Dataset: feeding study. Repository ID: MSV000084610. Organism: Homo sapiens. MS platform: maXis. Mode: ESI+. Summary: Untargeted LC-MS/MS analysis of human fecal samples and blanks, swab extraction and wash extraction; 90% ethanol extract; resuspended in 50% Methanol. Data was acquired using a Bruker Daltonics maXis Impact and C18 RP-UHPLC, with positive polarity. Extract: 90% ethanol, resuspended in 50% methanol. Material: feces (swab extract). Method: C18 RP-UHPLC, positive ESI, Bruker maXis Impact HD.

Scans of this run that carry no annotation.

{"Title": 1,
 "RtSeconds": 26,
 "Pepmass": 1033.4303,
 "mzs": [126.0546, 138.0564, 144.0670, 168.0665, 186.0764, 189.1228, 204.0869, 205.0897, 256.0802, 270.1466, 274.0923, 275.0950, 288.1558, 292.1037, 293.1055, 352.1245, 359.1925, 366.1390, 367.1415, 377.2036, 378.2039, 495.1833, 496.1845, 580.2825, 657.2364, 658.2411, 871.3781, 1033.4302],
 "intensities": [178, 77, 65, 97, 454, 241, 999, 120, 65, 163, 874, 113, 152, 570, 52, 63, 64, 762, 143, 768, 130, 480, 127, 98, 549, 154, 67, 120]}

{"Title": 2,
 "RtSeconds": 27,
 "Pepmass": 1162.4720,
 "mzs": [126.0548, 138.0547, 186.0764, 204.0866, 274.0921, 292.1020, 293.1077, 300.1218, 318.1277, 366.1388, 367.1418, 371.1931, 399.1890, 417.1972, 418.2009, 488.2343, 495.1811, 496.1823, 506.2450, 507.2486, 657.2350, 658.2396, 709.3293, 710.3267, 871.3794, 1000.4180, 1001.4205, 1162.4769],
 "intensities": [73, 56, 195, 523, 468, 317, 57, 73, 83, 544, 94, 68, 219, 248, 53, 107, 345, 80, 999, 308, 534, 135, 203, 82, 110, 79, 54, 106]}

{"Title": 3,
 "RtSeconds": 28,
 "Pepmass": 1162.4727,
 "mzs": [126.0549, 168.0644, 186.0761, 204.0867, 274.0929, 275.0969, 292.1033, 300.1187, 318.1307, 366.1395, 367.1439, 371.1924, 399.1891, 400.1887, 417.1979, 418.2043, 488.2360, 495.1827, 496.1928, 506.2459, 507.2481, 657.2328, 658.2363, 709.3254, 710.3292, 871.3787, 1000.4175, 1162.4749],
 "intensities": [87, 62, 227, 571, 470, 70, 339, 102, 101, 481, 109, 63, 238, 56, 239, 64, 116, 399, 68, 999, 199, 485, 187, 170, 55, 86, 70, 96]}

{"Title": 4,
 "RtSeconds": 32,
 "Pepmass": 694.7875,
 "mzs": [121.0278, 126.0546, 138.0547, 144.0667, 167.0342, 168.0667, 171.0752, 179.0342, 186.0760, 196.0604, 197.0450, 199.1061, 204.0865, 209.0915, 214.0694, 215.0553, 217.1181, 232.0806, 256.0810, 274.0928, 275.0964, 292.1023, 310.1402, 366.1379, 462.1992, 480.2097, 498.2189, 516.2284],
 "intensities": [125, 178, 98, 99, 256, 71, 73, 95, 252, 84, 272, 82, 275, 73, 86, 116, 446, 78, 111, 999, 139, 233, 118, 74, 84, 259, 267, 237]}

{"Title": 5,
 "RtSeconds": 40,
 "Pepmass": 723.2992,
 "mzs": [121.0280, 126.0550, 138.0542, 167.0338, 168.0649, 179.0325, 186.0755, 196.0600, 197.0439, 199.1073, 204.0868, 215.0528, 217.1188, 256.0840, 268.1286, 274.0926, 275.0963, 292.1022, 351.1650, 369.1762, 385.1684, 387.1889, 555.2425, 556.2420, 573.2523, 574.2568, 603.3013, 604.3004],
 "intensities": [148, 267, 86, 283, 139, 98, 269, 77, 192, 94, 331, 104, 281, 100, 101, 999, 195, 327, 82, 122, 111, 70, 281, 75, 315, 122, 223, 107]}

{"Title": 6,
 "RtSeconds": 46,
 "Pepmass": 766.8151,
 "mzs": [126.0540, 138.0561, 144.0678, 167.0345, 181.0998, 186.0765, 196.0613, 197.0457, 198.0459, 199.1068, 204.0871, 215.0553, 217.1167, 232.0833, 256.0833, 274.0929, 275.0957, 292.1038, 366.1453, 369.1803, 387.1917, 495.1845, 559.2313, 603.2992, 624.2659, 642.2756, 660.2857, 661.2850],
 "intensities": [132, 171, 86, 150, 75, 240, 81, 217, 73, 69, 383, 107, 125, 84, 157, 999, 95, 213, 74, 115, 73, 90, 67, 220, 97, 239, 347, 179]}

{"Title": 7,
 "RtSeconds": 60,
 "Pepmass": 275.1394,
 "mzs": [125.0226, 125.1075, 126.0913, 127.0942, 132.0498, 142.0184, 184.0643, 190.0865, 199.0917, 202.0761, 209.0603, 210.0630, 227.0707, 245.0809],
 "intensities": [137, 46, 690, 54, 71, 68, 42, 508, 999, 46, 251, 41, 400, 372]}

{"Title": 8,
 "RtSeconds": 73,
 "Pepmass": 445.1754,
 "mzs": [98.0861, 102.0532, 116.0702, 124.0755, 125.0063, 130.0577, 138.0906, 144.0773, 158.0606, 159.0598, 165.1015, 167.0451, 170.0636, 176.0483, 177.0518, 178.0446, 181.0804, 185.0892, 191.1211, 201.1195, 224.0983, 255.1473, 270.0918, 288.0646, 300.1426, 315.1489, 316.1516, 321.1457],
 "intensities": [144, 59, 110, 167, 318, 324, 123, 118, 105, 67, 105, 62, 129, 999, 69, 92, 76, 82, 80, 75, 240, 65, 368, 105, 66, 595, 80, 70]}

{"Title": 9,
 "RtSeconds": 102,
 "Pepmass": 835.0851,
 "mzs": [151.0312, 179.0264, 196.0521, 197.0362, 198.0477, 199.0347, 214.0631, 215.0657, 216.0604, 622.0289, 623.0314],
 "intensities": [133, 90, 158, 264, 71, 80, 953, 101, 308, 999, 136]}

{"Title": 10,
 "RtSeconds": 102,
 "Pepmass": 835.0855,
 "mzs": [151.0308, 153.0275, 179.0260, 196.0531, 197.0364, 198.0457, 199.0338, 214.0630, 215.0665, 216.0602, 217.0633, 622.0295, 623.0311],
 "intensities": [151, 40, 86, 192, 306, 64, 99, 999, 119, 355, 41, 976, 135]}

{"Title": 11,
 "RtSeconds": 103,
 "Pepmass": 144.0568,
 "mzs": [115.0542, 116.0602, 144.0569],
 "intensities": [999, 245, 182]}

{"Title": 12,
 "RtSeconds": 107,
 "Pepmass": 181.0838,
 "mzs": [115.0547, 116.0621, 117.0638, 123.0813, 125.0159, 126.0461, 143.0740, 144.0569, 145.0603],
 "intensities": [544, 559, 53, 98, 41, 48, 51, 999, 176]}

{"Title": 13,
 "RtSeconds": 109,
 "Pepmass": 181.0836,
 "mzs": [97.9669, 113.9627, 115.0538, 116.0619, 123.0798, 126.0461, 143.0752, 144.0572, 145.0618, 146.0640, 151.0302, 161.0150, 176.9814],
 "intensities": [41, 47, 502, 380, 203, 45, 57, 999, 102, 44, 43, 47, 45]}

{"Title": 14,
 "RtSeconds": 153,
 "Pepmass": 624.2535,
 "mzs": [540.0057, 622.0289],
 "intensities": [110, 999]}

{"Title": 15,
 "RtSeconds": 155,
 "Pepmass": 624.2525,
 "mzs": [477.9893, 540.0064, 622.0289],
 "intensities": [45, 118, 999]}

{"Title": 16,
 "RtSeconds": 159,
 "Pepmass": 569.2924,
 "mzs": [91.0370, 164.1062, 179.1081, 196.1339, 197.1382, 199.1839, 214.1467, 230.1367, 245.1851, 257.0415, 267.1235, 277.1866, 283.0865, 323.1960, 324.1981, 325.1985, 353.2097, 371.2195, 389.2256, 533.2690, 567.2505],
 "intensities": [45, 149, 53, 128, 43, 41, 50, 53, 150, 42, 46, 58, 54, 999, 237, 68, 112, 183, 140, 127, 57]}

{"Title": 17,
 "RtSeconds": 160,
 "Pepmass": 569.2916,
 "mzs": [164.1068, 186.1140, 196.1331, 212.1238, 230.1363, 245.1839, 277.1896, 323.1965, 324.1987, 353.2064, 354.2060, 371.2129, 389.2242],
 "intensities": [109, 52, 124, 48, 61, 122, 96, 999, 149, 81, 41, 112, 69]}

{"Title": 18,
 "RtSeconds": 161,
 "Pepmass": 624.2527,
 "mzs": [540.0063, 622.0288],
 "intensities": [112, 999]}

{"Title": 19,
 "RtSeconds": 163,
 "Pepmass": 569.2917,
 "mzs": [86.0967, 164.1085, 186.1133, 196.1333, 210.1128, 230.1401, 245.1869, 277.1911, 323.1964, 324.2001, 325.2052, 353.2076, 371.2181, 389.2290, 533.2685],
 "intensities": [46, 115, 42, 247, 62, 88, 104, 66, 999, 250, 41, 187, 211, 82, 92]}

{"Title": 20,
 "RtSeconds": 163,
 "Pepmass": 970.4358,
 "mzs": [116.0681, 126.0554, 138.0532, 168.0649, 186.0750, 204.0859, 205.0876, 229.1546, 230.1600, 231.0980, 232.0997, 316.1891, 344.1817, 345.1885, 346.1913, 366.1393, 367.1464, 459.2446, 460.2500, 461.2521, 512.1974, 513.2083, 547.2588, 662.3239, 663.3249, 709.3165, 824.3747, 825.3921],
 "intensities": [58, 128, 99, 120, 474, 789, 140, 379, 65, 298, 62, 50, 938, 141, 41, 999, 187, 871, 198, 51, 384, 81, 164, 139, 93, 72, 126, 49]}

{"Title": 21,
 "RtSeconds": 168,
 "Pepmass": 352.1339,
 "mzs": [162.0908, 172.0759, 188.0945, 189.1026, 190.1056, 231.1132, 232.1154],
 "intensities": [199, 47, 60, 999, 129, 312, 59]}

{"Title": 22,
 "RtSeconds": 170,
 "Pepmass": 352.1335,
 "mzs": [162.0916, 172.0747, 188.0943, 189.1024, 190.1051, 231.1128, 232.1166],
 "intensities": [178, 64, 49, 999, 104, 319, 53]}

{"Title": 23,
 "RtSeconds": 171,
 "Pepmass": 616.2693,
 "mzs": [121.0298, 126.0559, 138.0546, 167.0342, 179.0340, 186.0763, 188.1035, 196.0614, 197.0453, 197.1273, 204.0859, 215.1389, 216.0972, 225.1230, 243.1346, 256.0827, 274.0922, 275.0960, 292.1042, 315.1703, 316.1480, 333.1764, 339.1657, 357.1773, 440.2173, 458.2233, 557.2929, 575.3006],
 "intensities": [223, 264, 147, 385, 174, 312, 179, 160, 233, 210, 261, 329, 296, 189, 154, 124, 999, 153, 188, 240, 164, 242, 191, 269, 176, 177, 199, 335]}

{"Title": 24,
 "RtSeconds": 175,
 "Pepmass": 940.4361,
 "mzs": [126.0556, 138.0560, 144.0636, 168.0682, 186.0772, 187.0812, 188.1028, 204.0875, 205.0909, 216.0994, 274.0923, 292.1061, 315.1650, 333.1782, 357.1804, 366.1388, 367.1447, 440.2155, 458.2253, 459.2286, 486.2232, 539.2830, 540.2732, 557.2911, 558.2885, 575.3032, 576.3091, 577.3137],
 "intensities": [200, 195, 145, 103, 478, 61, 71, 743, 54, 182, 88, 81, 146, 239, 167, 673, 156, 170, 176, 63, 78, 105, 113, 199, 80, 999, 232, 81]}

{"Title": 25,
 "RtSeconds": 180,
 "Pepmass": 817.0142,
 "mzs": [221.0194, 238.9858, 240.9816, 419.0038, 420.0074, 421.0012, 422.0052, 422.9984],
 "intensities": [103, 100, 61, 999, 137, 899, 113, 193]}

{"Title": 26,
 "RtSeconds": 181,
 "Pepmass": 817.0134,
 "mzs": [221.0193, 238.9849, 240.9821, 419.0036, 420.0078, 421.0013, 422.0050, 422.9989],
 "intensities": [91, 101, 60, 999, 135, 866, 117, 223]}

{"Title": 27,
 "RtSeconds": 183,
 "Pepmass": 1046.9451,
 "mzs": [126.0537, 138.0557, 144.0647, 168.0652, 186.0757, 204.0858, 205.0913, 274.0923, 292.1025, 316.1060, 366.1396, 368.1550, 422.9939, 486.2173, 487.2235, 512.1962, 585.2845, 630.2674, 682.3446, 689.3015],
 "intensities": [182, 200, 160, 137, 558, 999, 91, 67, 75, 69, 374, 43, 89, 295, 168, 110, 64, 64, 56, 60]}

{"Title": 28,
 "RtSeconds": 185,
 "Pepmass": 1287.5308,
 "mzs": [126.0550, 138.0549, 144.0646, 168.0653, 186.0763, 204.0871, 205.0906, 215.0525, 274.0932, 275.0956, 292.1033, 366.1415, 367.1396, 495.1828, 496.1807, 530.2808, 531.2880, 657.2305, 658.2334, 731.3231, 1260.5962, 1261.5929],
 "intensities": [202, 100, 94, 87, 355, 999, 113, 50, 699, 51, 405, 450, 109, 294, 78, 98, 48, 319, 98, 48, 226, 193]}

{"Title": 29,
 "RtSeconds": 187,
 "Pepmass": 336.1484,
 "mzs": [125.0055, 126.0916, 127.0946, 129.0480, 131.0639, 163.0359, 170.0629, 175.0539],
 "intensities": [198, 999, 50, 58, 89, 209, 47, 104]}

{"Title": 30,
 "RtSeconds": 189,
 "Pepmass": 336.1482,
 "mzs": [110.0703, 124.0756, 125.0051, 126.0915, 127.0942, 131.0630, 163.0366, 175.0533, 289.2006],
 "intensities": [61, 59, 187, 999, 118, 69, 190, 94, 43]}

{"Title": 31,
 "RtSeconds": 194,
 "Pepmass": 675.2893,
 "mzs": [121.0281, 126.0547, 138.0550, 144.0668, 166.0503, 167.0345, 168.0655, 171.1151, 172.0593, 179.0346, 186.0762, 196.0594, 197.0439, 199.1093, 204.0851, 214.0720, 217.0834, 232.0822, 256.0822, 274.0927, 275.0993, 292.1041, 310.1414, 328.1527, 366.1390, 415.1849, 433.1931, 434.1956],
 "intensities": [106, 120, 97, 68, 73, 206, 58, 61, 61, 97, 136, 71, 260, 106, 153, 60, 62, 62, 104, 402, 66, 110, 68, 78, 71, 84, 999, 172]}

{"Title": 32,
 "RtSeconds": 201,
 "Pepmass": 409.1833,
 "mzs": [349.1826, 350.1880, 407.1883, 409.1870],
 "intensities": [416, 56, 999, 88]}

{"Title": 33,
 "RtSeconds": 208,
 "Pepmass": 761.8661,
 "mzs": [121.0290, 126.0548, 138.0540, 144.0641, 151.0378, 167.0339, 168.0683, 186.0747, 187.0776, 197.0438, 204.0867, 207.0628, 211.1425, 213.1238, 214.0716, 256.0839, 274.0919, 292.1031, 308.1985, 326.1744, 409.2463, 495.1881, 522.3266, 650.3931, 735.4059, 751.4353, 753.4081, 754.4178],
 "intensities": [135, 396, 293, 146, 97, 344, 136, 390, 173, 197, 603, 200, 163, 250, 113, 94, 999, 275, 233, 90, 130, 94, 125, 92, 92, 321, 198, 167]}

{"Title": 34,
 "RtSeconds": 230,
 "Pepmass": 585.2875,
 "mzs": [525.2873, 583.2927, 585.2886],
 "intensities": [65, 999, 421]}

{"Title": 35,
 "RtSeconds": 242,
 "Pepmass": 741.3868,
 "mzs": [89.0594, 133.0854, 177.1108, 679.4037, 741.3860],
 "intensities": [10, 32, 10, 5, 999]}

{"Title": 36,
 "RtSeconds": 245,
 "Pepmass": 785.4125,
 "mzs": [133.0854, 785.4124],
 "intensities": [6, 999]}

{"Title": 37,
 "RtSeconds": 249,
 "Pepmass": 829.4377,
 "mzs": [89.0596, 133.0853, 177.1119, 809.4632, 829.4378],
 "intensities": [10, 12, 6, 6, 999]}

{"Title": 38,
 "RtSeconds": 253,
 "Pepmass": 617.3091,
 "mzs": [98.0842, 124.0756, 138.0912, 144.0763, 176.0486, 177.0516, 180.1017, 181.1050, 188.0487, 224.0968, 270.0899, 303.1696, 315.1479, 316.1505, 317.1454, 540.0043],
 "intensities": [40, 94, 56, 87, 491, 40, 460, 54, 63, 117, 264, 152, 999, 160, 44, 83]}

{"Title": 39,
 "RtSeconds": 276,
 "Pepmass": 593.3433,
 "mzs": [89.0598, 133.0856, 177.1119, 343.1651, 344.1682, 466.2331, 467.2383, 591.3157],
 "intensities": [102, 137, 74, 999, 252, 87, 76, 151]}

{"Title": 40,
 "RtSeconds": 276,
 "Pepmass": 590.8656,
 "mzs": [89.0598, 133.0858, 343.1650, 344.1686, 466.2330, 467.2395],
 "intensities": [43, 67, 999, 223, 72, 62]}

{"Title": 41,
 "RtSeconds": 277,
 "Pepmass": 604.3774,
 "mzs": [73.0301, 80.0564, 87.0460, 89.0616, 90.0652, 102.0697, 111.0760, 124.0832, 131.0725, 133.0886, 134.0919, 146.0967, 155.1021, 175.1001, 177.1156, 180.1056, 221.1423, 464.2267],
 "intensities": [105, 110, 133, 726, 41, 282, 40, 260, 57, 999, 61, 84, 119, 42, 305, 51, 57, 93]}

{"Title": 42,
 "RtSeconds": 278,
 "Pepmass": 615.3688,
 "mzs": [80.0562, 87.0459, 89.0615, 102.0699, 124.0831, 131.0728, 133.0884, 134.0919, 144.0796, 146.0967, 155.1019, 166.0930, 175.0992, 177.1154, 178.1187, 188.1071, 221.1427, 373.1845],
 "intensities": [52, 81, 688, 99, 110, 60, 999, 81, 223, 48, 70, 135, 41, 507, 42, 68, 150, 43]}

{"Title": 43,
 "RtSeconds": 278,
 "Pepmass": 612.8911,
 "mzs": [80.0564, 87.0457, 89.0618, 102.0696, 124.0831, 131.0728, 133.0884, 134.0911, 144.0795, 146.0962, 155.1019, 166.0923, 175.0991, 177.1153, 221.1422, 299.1434, 365.1547, 611.3386],
 "intensities": [49, 104, 696, 122, 118, 60, 999, 56, 204, 52, 91, 117, 54, 540, 146, 48, 58, 66]}

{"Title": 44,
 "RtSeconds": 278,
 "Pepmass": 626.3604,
 "mzs": [73.0299, 80.0562, 87.0459, 89.0617, 102.0696, 124.0830, 131.0729, 133.0884, 134.0917, 144.0799, 146.0965, 155.1020, 166.0934, 175.1004, 177.1155, 221.1429, 623.0433, 623.3523, 623.8544, 624.0461, 626.3599],
 "intensities": [35, 53, 54, 345, 127, 134, 31, 609, 37, 41, 57, 83, 38, 26, 250, 47, 103, 43, 24, 31, 999]}

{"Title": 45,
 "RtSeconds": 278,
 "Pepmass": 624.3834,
 "mzs": [80.0564, 87.0461, 89.0616, 102.0696, 124.0830, 133.0885, 146.0966, 155.1020, 177.1154, 477.9984, 540.0161, 558.0271, 622.0404],
 "intensities": [55, 66, 325, 128, 130, 580, 67, 78, 230, 48, 117, 42, 999]}

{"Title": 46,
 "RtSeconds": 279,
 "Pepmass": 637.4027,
 "mzs": [87.0489, 89.0644, 102.0731, 117.0972, 124.0873, 131.0772, 133.0928, 134.0960, 144.0843, 146.1013, 155.1073, 166.0984, 175.1055, 177.1214, 178.1245, 188.1130, 221.1502],
 "intensities": [74, 620, 103, 40, 113, 58, 999, 71, 244, 49, 76, 131, 43, 518, 50, 74, 143]}

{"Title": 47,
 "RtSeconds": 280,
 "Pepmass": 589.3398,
 "mzs": [343.1879, 344.1909, 464.2481, 465.2546, 466.2623, 467.2697, 589.3394],
 "intensities": [999, 292, 74, 71, 55, 43, 118]}

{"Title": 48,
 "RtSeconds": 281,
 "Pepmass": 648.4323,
 "mzs": [73.0336, 80.0599, 87.0501, 89.0657, 102.0742, 117.0985, 124.0888, 131.0789, 133.0945, 134.0979, 144.0866, 146.1034, 155.1090, 175.1075, 177.1235, 221.1526],
 "intensities": [66, 87, 106, 571, 256, 47, 228, 61, 999, 69, 41, 104, 141, 43, 392, 63]}

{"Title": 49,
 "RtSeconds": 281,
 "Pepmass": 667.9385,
 "mzs": [87.0498, 89.0657, 102.0743, 124.0884, 131.0791, 133.0945, 134.0975, 144.0863, 155.1088, 166.1010, 175.1078, 177.1237, 178.1272, 188.1154, 210.1296, 221.1526, 232.1444, 265.1818, 657.4057],
 "intensities": [62, 523, 53, 71, 55, 999, 70, 383, 63, 269, 53, 577, 51, 136, 76, 202, 53, 64, 41]}

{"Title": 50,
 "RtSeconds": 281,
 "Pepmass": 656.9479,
 "mzs": [87.0499, 89.0657, 102.0740, 124.0887, 131.0786, 133.0945, 134.0981, 144.0863, 146.1032, 155.1090, 166.0999, 175.1070, 177.1236, 178.1267, 188.1154, 221.1523, 265.1819, 655.3931],
 "intensities": [76, 608, 111, 124, 65, 999, 54, 208, 67, 107, 125, 55, 517, 41, 54, 145, 46, 69]}

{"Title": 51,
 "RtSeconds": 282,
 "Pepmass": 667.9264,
 "mzs": [80.0584, 87.0483, 89.0638, 102.0726, 117.0964, 124.0862, 131.0761, 133.0920, 134.0955, 144.0836, 146.1008, 155.1062, 166.0977, 175.1038, 177.1202, 188.1112, 221.1485],
 "intensities": [64, 90, 574, 164, 44, 169, 55, 999, 53, 134, 81, 99, 117, 43, 463, 52, 110]}
